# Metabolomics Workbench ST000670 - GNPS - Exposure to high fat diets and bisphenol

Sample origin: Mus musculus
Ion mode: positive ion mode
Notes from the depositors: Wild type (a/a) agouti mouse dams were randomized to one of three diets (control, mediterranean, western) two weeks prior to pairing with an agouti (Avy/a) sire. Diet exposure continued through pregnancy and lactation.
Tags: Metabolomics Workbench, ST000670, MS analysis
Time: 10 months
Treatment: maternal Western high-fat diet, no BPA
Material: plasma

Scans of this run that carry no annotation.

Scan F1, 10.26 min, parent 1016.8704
1016.861: 13,
951.808: 37,
951.736: 100,
934.783: 2,
930.829: 4,
930.756: 2,
916.846: 6,
647.499: 2,
88.112: 2

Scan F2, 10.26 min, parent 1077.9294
1077.929: 100,
1016.859: 4,
956.709: 1,
951.813: 5,
951.738: 10,
916.849: 1,
797.684: 1,
795.675: 2,
793.667: 1,
184.072: 20

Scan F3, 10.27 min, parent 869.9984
853.726: 29,
782.569: 89,
625.523: 33,
603.531: 32,
601.542: 32,
597.480: 24,
577.531: 24,
573.495: 16,
551.498: 23,
549.480: 100,
523.492: 23,
523.468: 15,
184.074: 24

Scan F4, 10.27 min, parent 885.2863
885.292: 100,
870.751: 27,
868.748: 17,
867.839: 64,
866.835: 24,
613.895: 18,
612.882: 27,
599.502: 16,
581.835: 19,
580.831: 39,
576.506: 16,
575.500: 15,
564.508: 61,
563.504: 59

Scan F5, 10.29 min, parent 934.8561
934.857: 10,
927.817: 27,
927.744: 100,
916.850: 28,
630.619: 7,
613.519: 3,
612.607: 5,
264.268: 5

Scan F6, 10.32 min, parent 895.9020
879.745: 4,
834.754: 100,
834.602: 6,
817.730: 3,
623.502: 4,
589.517: 7,
577.517: 10,
575.500: 44,
563.503: 20,
561.487: 48,
551.505: 8,
549.490: 17,
537.485: 31,
535.471: 13

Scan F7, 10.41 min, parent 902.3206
902.325: 16,
886.786: 100,
869.758: 14,
868.848: 19,
603.528: 23,
602.519: 26,
601.515: 33,
599.503: 19,
589.518: 50,
587.504: 21,
580.527: 21,
579.526: 20,
578.523: 12,
575.501: 12

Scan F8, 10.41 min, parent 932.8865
929.757: 100,
902.808: 3,
102.128: 26

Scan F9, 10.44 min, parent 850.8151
833.750: 5,
605.541: 4,
604.541: 3,
579.528: 34,
578.524: 28,
577.513: 100,
576.510: 80,
575.505: 22,
553.511: 24,
552.509: 23,
551.498: 36,
550.494: 28,
549.489: 8,
369.353: 14

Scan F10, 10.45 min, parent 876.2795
859.767: 10,
858.764: 9,
605.542: 7,
604.539: 17,
603.528: 49,
602.523: 100,
601.519: 47,
579.526: 29,
578.522: 76,
577.514: 86,
576.506: 99,
575.503: 59,
265.253: 3,
263.237: 3

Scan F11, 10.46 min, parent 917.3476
917.344: 97,
914.405: 2,
614.897: 9,
613.891: 75,
612.884: 100,
611.880: 14

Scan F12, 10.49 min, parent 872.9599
869.937: 3,
855.743: 18,
714.619: 13,
601.516: 13,
599.507: 24,
577.508: 5,
575.503: 47,
573.487: 11,
551.505: 5,
369.352: 100,
287.276: 3,
259.240: 3,
243.213: 4,
219.212: 3

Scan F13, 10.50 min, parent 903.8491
886.787: 20,
883.774: 5,
630.547: 6,
629.545: 7,
627.534: 9,
606.545: 21,
605.543: 29,
604.533: 55,
603.530: 100,
602.523: 30,
601.518: 65,
599.503: 7,
579.527: 5,
577.518: 10

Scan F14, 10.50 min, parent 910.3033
910.303: 61,
903.812: 100,
886.790: 16,
630.546: 9,
629.544: 7,
607.854: 10,
606.850: 11,
606.544: 27,
605.540: 41,
604.532: 72,
603.527: 66,
602.522: 37,
601.516: 11,
578.520: 8

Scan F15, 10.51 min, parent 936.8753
936.875: 10,
918.867: 24,
916.342: 68,
915.818: 2,
915.334: 6,
614.888: 3,
614.624: 5,
613.892: 34,
612.887: 85,
611.880: 100,
610.873: 14,
264.268: 3

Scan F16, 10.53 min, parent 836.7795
836.769: 100,
702.619: 10,
577.518: 26,
565.521: 5,
563.503: 53,
551.501: 10,
549.488: 6,
537.487: 25,
381.351: 54,
311.272: 3,
297.257: 4,
257.226: 3,
255.211: 2,
184.072: 4

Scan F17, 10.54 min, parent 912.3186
912.314: 100,
895.775: 9,
894.863: 9,
836.769: 31,
613.519: 7,
611.878: 10,
610.871: 15,
609.866: 21,
608.859: 23,
607.853: 19,
591.533: 30,
577.518: 15,
563.502: 20,
537.487: 9

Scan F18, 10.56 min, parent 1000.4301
1000.436: 18,
985.409: 15,
984.892: 100,
984.799: 19,
984.716: 3,
983.808: 6,
970.880: 20,
679.560: 6,
655.570: 2,
653.548: 12,
651.532: 2,
625.519: 4,
102.128: 4

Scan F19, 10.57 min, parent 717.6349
717.630: 16,
715.618: 26,
396.375: 7,
395.367: 7,
372.361: 5,
371.358: 13,
370.355: 100,
369.351: 78,
259.242: 3,
257.225: 3,
243.209: 3,
175.148: 3,
161.133: 3,
147.116: 4

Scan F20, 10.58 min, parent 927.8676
910.793: 100,
909.788: 13,
654.554: 83,
653.549: 56,
630.553: 11,
629.546: 11,
628.538: 84,
627.534: 64,
604.538: 38,
603.535: 31,
578.523: 89,
577.519: 84,
339.288: 9,
315.268: 13

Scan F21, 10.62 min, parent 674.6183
561.472: 6,
398.314: 5,
397.309: 9,
385.312: 14,
370.354: 34,
369.352: 100,
305.247: 5,
291.232: 4,
243.210: 5,
229.196: 5,
191.179: 5,
175.147: 5,
149.132: 5,
147.118: 4

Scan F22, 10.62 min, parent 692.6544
675.597: 2,
371.359: 64,
370.356: 100,
369.352: 45,
161.132: 3,
147.117: 2

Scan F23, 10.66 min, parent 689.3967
370.353: 38,
369.352: 100

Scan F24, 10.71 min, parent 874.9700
857.752: 4,
716.634: 6,
603.531: 4,
601.518: 23,
577.517: 19,
575.501: 26,
369.351: 100,
287.271: 3,
259.242: 3,
257.224: 3,
243.210: 3,
215.179: 3,
161.132: 4,
147.116: 3

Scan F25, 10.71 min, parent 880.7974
875.789: 7,
874.783: 100,
607.547: 13,
606.541: 18,
605.543: 9,
603.532: 9,
601.514: 35,
581.528: 18,
580.528: 29,
579.523: 19,
578.518: 11,
577.516: 37,
575.501: 45,
369.351: 11

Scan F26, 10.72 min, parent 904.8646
887.794: 13,
881.755: 29,
631.556: 22,
630.552: 16,
607.555: 25,
606.552: 22,
605.541: 100,
604.537: 87,
603.529: 45,
602.522: 19,
579.524: 13,
578.521: 13,
577.512: 14,
576.505: 9

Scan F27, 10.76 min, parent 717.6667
700.609: 2,
370.356: 100,
369.352: 94,
243.210: 2,
161.132: 3,
147.117: 3,
135.117: 2

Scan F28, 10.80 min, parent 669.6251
669.629: 56,
649.592: 20,
372.361: 43,
371.358: 100,
370.355: 83,
369.351: 28,
244.213: 2,
162.135: 3,
161.132: 3,
148.119: 2,
147.116: 3,
135.116: 2

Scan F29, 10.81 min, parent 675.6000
675.604: 69,
671.573: 100,
616.178: 12,
387.326: 2,
371.366: 7,
369.352: 6,
305.248: 19,
303.228: 4

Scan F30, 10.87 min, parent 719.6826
702.626: 2,
398.388: 100,
397.384: 69,
370.356: 11,
369.352: 15,
161.132: 3,
147.117: 3
